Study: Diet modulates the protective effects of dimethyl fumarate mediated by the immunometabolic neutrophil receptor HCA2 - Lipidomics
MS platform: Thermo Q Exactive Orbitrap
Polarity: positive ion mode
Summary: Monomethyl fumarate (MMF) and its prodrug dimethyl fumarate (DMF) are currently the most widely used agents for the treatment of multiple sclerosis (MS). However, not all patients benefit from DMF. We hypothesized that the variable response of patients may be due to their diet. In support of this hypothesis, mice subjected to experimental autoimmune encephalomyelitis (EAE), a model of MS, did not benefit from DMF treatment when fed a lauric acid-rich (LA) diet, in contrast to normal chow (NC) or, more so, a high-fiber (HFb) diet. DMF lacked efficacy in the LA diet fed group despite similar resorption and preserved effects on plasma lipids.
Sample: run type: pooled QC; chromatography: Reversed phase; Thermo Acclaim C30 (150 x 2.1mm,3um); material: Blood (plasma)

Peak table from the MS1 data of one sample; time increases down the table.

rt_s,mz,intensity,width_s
498,740.5219,2.4e6,20
498,834.5253,1.9e6,11
498,827.5979,1.8e6,20
498,750.5636,8.9e5,14
500,805.6189,7.4e6,11
500,649.5169,1.4e6,14
500,800.5801,1.2e6,30
503,1585.1071,5.4e6,19
503,1610.1078,4.6e6,22
503,1550.1080,3.9e6,12
503,766.5725,3.5e6,15
503,1599.1070,3.2e6,22
503,1220.3411,2.4e6,16
503,2021.8863,1.7e6,19
503,817.5555,1.6e6,36
503,1622.6074,1.6e6,12
503,1610.6106,1.5e6,16
503,829.0488,1.5e6,19
503,1652.0920,1.2e6,27
503,1547.1032,1.1e6,27
503,1984.3544,6.8e5,18
506,1985.8907,9.8e6,12
506,2037.8933,9.7e6,12
506,1634.6126,9.5e6,12
506,1406.1374,9.4e6,10
506,1589.1307,8.1e6,19
506,1532.6195,6.0e6,10
506,1582.6114,5.9e6,12
506,1179.8321,5.1e6,16
506,1231.3305,4.6e6,16
506,1571.6180,4.0e6,10
506,1576.1248,3.9e6,12
506,685.5607,3.9e6,16
506,1128.8320,3.2e6,12
506,1566.1194,3.2e6,9
506,2019.8817,3.2e6,10
506,2039.9071,2.2e6,13
506,1574.1150,2.2e6,19
506,1213.8247,1.8e6,12
506,1486.1412,1.7e6,33
506,790.5750,1.6e6,16
506,2015.8964,1.6e6,12
506,1585.6215,1.6e6,16
506,1459.1190,1.5e6,16
506,1481.1119,1.4e6,16
506,1593.1116,8.9e5,19
506,1483.1092,5.8e5,22
510,1535.1550,6.7e6,16
510,1428.1208,3.6e6,13
510,703.6374,3.5e6,13
510,1999.8965,3.3e6,10
510,1617.6071,2.4e6,16
510,806.4450,2.3e6,19
510,1702.0942,1.9e6,19
510,716.5540,1.9e6,19
510,1265.8236,1.7e6,12
510,703.6247,1.6e6,16
510,1647.1123,1.5e6,16
510,1668.1070,1.4e6,22
510,666.4819,1.1e6,19
510,1508.1202,8.8e5,19
510,1639.5893,7.8e5,22
510,777.0501,7.7e5,16
510,769.4782,6.2e5,22
513,1664.1597,7.6e6,16
513,776.5771,7.1e6,16
513,1596.1255,4.1e6,13
513,802.5928,3.8e6,20
513,1557.1310,3.7e6,13
513,1193.3426,3.5e6,19
513,1596.6224,2.6e6,16
513,1244.3421,1.7e6,13
513,1630.1086,1.5e6,16
513,1677.0924,8.8e5,24
516,599.5020,5.6e6,16
516,1686.1452,3.1e6,12
516,832.4995,3.1e6,12
519,737.6398,8.4e6,13
519,1560.0932,7.0e6,13
519,922.5503,3.3e6,12
519,1207.8303,1.3e6,13
522,1464.0970,8.4e6,10
522,822.5214,6.4e6,20
522,625.5173,5.2e6,19
522,841.5681,2.6e6,13
522,826.5956,2.4e6,34
526,1488.0930,4.5e6,13
526,872.5359,2.9e6,21
526,1654.0980,1.9e6,16
526,1629.0850,1.5e6,20
529,1955.4059,8.9e6,17
529,1575.1165,6.6e6,18
529,1976.8870,6.0e6,10
529,1195.3272,5.7e6,14
529,623.5033,5.6e6,14
529,1965.8972,5.4e6,14
529,2356.6761,5.0e6,14
529,1184.3383,4.3e6,14
529,2380.6742,2.9e6,14
529,2332.1678,2.9e6,27
529,820.5247,2.4e6,14
536,1990.8999,9.2e6,11
536,1600.1184,7.3e6,11
536,1991.3997,6.8e6,11
536,2004.4101,6.2e6,11
536,1208.8394,5.8e6,11
536,1600.6272,5.0e6,11
536,1969.4138,4.5e6,14
536,1604.0966,4.3e6,14
536,790.5391,4.2e6,21
536,1599.1159,4.0e6,14
536,1573.1021,3.9e6,11
536,1197.3435,3.1e6,14
536,1606.1007,2.7e6,18
540,2346.1825,8.9e6,17
540,1954.8976,8.1e6,31
540,1954.3971,7.6e6,17
540,2333.1794,5.5e6,27
540,1941.8955,5.3e6,31
540,2332.6746,4.7e6,24
540,1580.0959,1.8e6,24
543,1490.1106,9.4e6,13
543,1932.9169,5.8e6,23
543,601.5184,3.8e6,13
543,1933.4115,3.5e6,20
546,705.5876,7.2e6,20
546,1908.4087,6.8e6,13
546,2321.1783,6.3e6,24
546,1566.5879,6.0e6,17
546,2308.1744,4.4e6,13
546,1148.3353,4.3e6,13
546,1921.9230,3.7e6,20
550,1159.3308,9.6e6,17
550,758.4360,4.8e6,20
550,1549.1285,3.8e6,24
550,1928.8936,3.7e6,27
550,2319.6743,3.5e6,34
550,1581.6097,3.0e6,20
550,2306.6745,2.8e6,27
550,1926.8870,2.1e6,27
550,1939.8853,1.8e6,24
550,1946.8853,1.6e6,37
553,2335.1933,8.4e6,27
553,2348.1997,6.6e6,17
553,1569.6058,6.3e6,20
553,2334.6896,6.2e6,31
553,796.5205,4.9e6,17
553,1563.6248,4.1e6,24
553,1933.9161,3.4e6,17
553,2302.6996,2.7e6,14
553,721.4768,2.1e6,14
553,769.5601,1.9e6,23
557,1956.4149,8.9e6,14
557,1185.3443,8.4e6,24
557,2348.7006,8.3e6,14
557,1566.6405,7.0e6,10
557,1969.9260,5.7e6,10
557,1969.4207,5.4e6,10
557,1174.8525,4.5e6,13
557,2326.7016,4.1e6,20
557,651.5318,3.1e6,14
557,1585.6163,2.9e6,10
557,1978.4032,2.8e6,10
557,2361.6977,2.6e6,10
557,2373.7052,2.2e6,17
557,1964.3917,2.0e6,37
557,2352.6765,1.7e6,13
557,1978.9050,1.4e6,13
560,625.5179,8.7e6,17
560,770.5666,7.0e6,17
560,1550.1144,6.5e6,13
560,854.5723,3.5e6,13
560,816.5901,3.3e6,17
560,822.5385,2.5e6,20
560,2003.9058,1.8e6,13
560,1547.0784,1.6e6,13
563,848.5373,7.0e6,13
563,874.5548,5.9e6,13
563,717.5910,5.9e6,16
563,846.5972,3.4e6,13
563,1197.8514,2.5e6,17
563,1632.1157,1.9e6,24
563,1613.1301,1.1e6,13
566,842.6263,6.3e6,10
570,1583.1718,8.5e6,10
570,1614.1419,5.9e6,34
570,1535.1728,5.4e6,14
570,843.5808,3.9e6,18
570,1638.1436,2.7e6,14
570,898.5506,1.8e6,14
570,690.5414,1.6e6,14
573,1536.1801,8.7e6,18
573,575.5023,7.4e6,18
573,1600.1648,4.4e6,17
573,1662.1484,3.9e6,17
573,1645.1128,3.6e6,18
573,809.5254,3.5e6,14
573,1604.1648,3.3e6,41
573,751.6005,3.3e6,14
573,1667.1014,1.4e6,18
573,1603.6503,9.7e5,20
573,1184.3750,8.0e5,14
577,1555.1495,5.1e6,14
577,1796.0957,4.4e6,14
577,1718.1232,3.1e6,17
577,341.3040,2.1e6,14
577,2583.6972,1.3e6,14
577,1504.1272,9.8e5,18
577,1495.1426,7.9e5,21
581,742.5378,8.7e6,17
581,1587.2051,8.7e6,14
581,1530.1436,5.7e6,14
581,1574.1487,5.2e6,14
581,601.5185,5.2e6,14
581,1693.1206,3.7e6,17
581,1721.1536,3.5e6,17
581,716.5565,1.5e6,25
581,1819.0807,9.4e5,21
581,1592.6406,7.3e5,24
584,1550.1473,5.6e6,20
584,931.5251,2.0e6,21
584,1664.1558,2.0e6,17
584,1715.1066,1.7e6,21
584,1223.3601,1.5e6,24
584,1720.1390,1.4e6,21
584,769.5538,1.1e6,17
587,692.5585,8.7e6,21
587,788.5562,5.1e6,17
587,1580.1621,4.3e6,28
587,774.5439,2.7e6,13
587,1579.1568,1.8e6,17
587,1659.1410,1.4e6,14
587,1743.1332,1.3e6,17
587,1598.1496,1.3e6,10
587,1212.3664,1.0e6,10
587,1678.1235,8.8e5,17
587,1741.1178,8.7e5,21
587,846.5421,8.3e5,14
587,840.5858,7.9e5,17
587,743.6081,7.5e5,19
587,1703.1072,5.4e5,14
590,1602.1493,3.2e6,11
590,1606.1779,2.7e6,28
590,1628.1617,1.8e6,28
590,1648.1407,1.8e6,14
590,1565.1256,1.6e6,14
590,1669.1150,1.4e6,31
590,1626.1467,1.0e6,11
590,1682.1306,9.3e5,14
590,1198.3544,8.1e5,14
590,714.5405,7.9e5,14
594,829.6183,7.8e6,14
594,885.5460,5.3e6,14
594,863.5610,3.9e6,27
594,844.5835,2.4e6,19
594,812.5448,1.9e6,17
594,814.5710,1.3e6,26
594,908.5336,9.1e5,13
594,828.5486,6.5e5,23
594,706.5386,3.9e5,13
598,711.5664,7.0e6,13
598,1197.8807,5.0e6,9
598,570.5474,4.8e6,13
598,1469.0139,4.2e6,13
598,1495.0285,2.6e6,13
598,1447.0309,1.9e6,13
598,844.6216,1.7e6,17
598,1481.0171,1.5e6,13
598,804.6125,1.5e6,13
601,766.5387,9.6e6,13
601,723.5101,7.6e6,13
601,1325.9013,6.4e6,13
601,701.4093,5.4e6,13
601,722.5027,3.9e6,13
601,726.4626,3.9e6,13
601,721.5074,3.1e6,13
601,708.5115,3.1e6,13
601,625.5190,3.0e6,13
601,439.2029,2.2e6,13
601,651.5353,2.0e6,12
601,848.5359,1.6e6,17
601,740.5578,1.3e6,23
601,609.5240,1.3e6,12
601,1442.9960,1.2e6,13
601,682.5384,1.2e6,12
601,1483.0202,5.9e5,13
601,968.5596,4.0e5,16
601,842.6032,4.0e5,12
603,718.5750,8.2e6,34
603,1457.0136,2.1e6,12
603,886.6310,1.5e6,16
607,862.5546,5.2e6,17
607,764.5578,3.8e6,16
607,858.5589,2.1e6,13
609,820.5813,3.9e6,20
609,1566.1897,3.0e6,17
609,1574.1514,2.6e6,21
609,1538.1897,8.9e5,20
613,1578.1839,8.5e6,17
613,874.5544,8.3e6,17
613,1556.1660,8.0e6,14
613,1552.1692,6.5e6,14
613,822.5408,4.0e6,14
613,1582.1811,4.0e6,17
613,1600.1640,2.8e6,21
613,900.5694,2.5e6,40
613,1605.1894,2.3e6,21
613,810.5379,2.1e6,17
613,1198.3619,2.1e6,14
613,1581.1825,2.0e6,17
613,1508.1058,1.9e6,11
613,1203.8685,1.6e6,11
613,1534.1208,1.3e6,14
613,1595.6494,1.1e6,21
613,1205.8677,8.5e5,17
613,942.5394,8.3e5,27
613,1216.8751,8.1e5,14
617,1606.1825,5.4e6,18
617,1628.1886,5.2e6,18
617,750.5438,5.1e6,30
617,1615.6568,1.7e6,15
617,1609.6582,1.5e6,18
617,1211.3611,1.4e6,64
617,1635.1537,1.2e6,25
617,814.6096,1.2e6,17
617,883.6035,1.1e6,34
617,1217.8688,1.0e6,14
617,2009.9440,8.9e5,14
621,924.5700,8.0e6,14
621,1630.1805,3.5e6,14
621,1236.8712,2.5e6,14
621,1223.3617,2.5e6,14
621,1628.6590,1.7e6,14
621,1624.1576,1.5e6,21
621,1653.1669,1.5e6,21
621,810.5214,1.5e6,17
621,1683.1421,1.3e6,18
621,1614.1461,1.2e6,24
624,629.5501,7.9e6,14
624,1540.1299,2.5e6,14
624,833.6532,2.3e6,14
624,1658.1328,1.9e6,18
624,1638.1472,1.4e6,18
628,1516.1257,9.6e6,11
628,792.5881,9.4e6,14
628,1566.1366,4.1e6,21
628,1610.1312,2.9e6,21
628,1530.1714,1.7e6,24
631,1586.1336,6.5e6,15
631,843.5835,5.2e6,15
631,2340.2341,5.2e6,18
631,1504.1679,4.8e6,15
631,850.5524,4.7e6,21
631,1959.9396,4.5e6,18
631,1959.4427,4.4e6,14
631,2326.7243,4.3e6,11
631,1579.6503,4.0e6,11
631,1529.6413,3.9e6,11
631,1947.4385,3.5e6,18
631,1528.1635,2.9e6,18
631,1199.3597,2.7e6,18
631,1576.1367,1.9e6,14
631,1429.8624,1.4e6,14
631,1584.6409,1.4e6,35
634,822.5982,9.4e6,18
634,1533.1601,5.6e6,14
634,1163.8621,5.3e6,14
634,1955.9251,1.8e6,14
634,2325.7229,1.5e6,14
634,2364.7210,1.2e6,14
638,760.6781,9.0e6,20
638,1162.3558,8.5e6,14
638,760.6984,5.5e6,18
638,1151.3630,5.0e6,14
638,1561.1281,3.7e6,14
638,2340.7368,3.6e6,14
638,1937.9577,3.3e6,14
638,1560.1248,1.6e6,24
642,1556.1539,9.6e6,14
642,1556.6568,7.0e6,14
642,2327.7343,6.5e6,18
642,1175.3628,4.7e6,11
642,1947.9421,4.5e6,18
642,1948.4458,4.2e6,18
642,1568.6598,3.9e6,18
642,2330.2452,3.9e6,14
645,783.6367,8.5e6,13
645,2377.7427,5.2e6,17
645,1973.4517,4.7e6,10
645,1581.1654,4.1e6,14
645,2354.7538,3.9e6,17
645,1480.8869,3.5e6,13
645,1582.6719,3.5e6,10
645,2351.7308,2.7e6,20
645,820.5839,1.5e6,19
648,2012.4742,7.4e6,12
648,2022.4635,7.3e6,16
648,2011.9714,7.2e6,12
648,2405.7763,7.0e6,9
648,792.5560,7.0e6,13
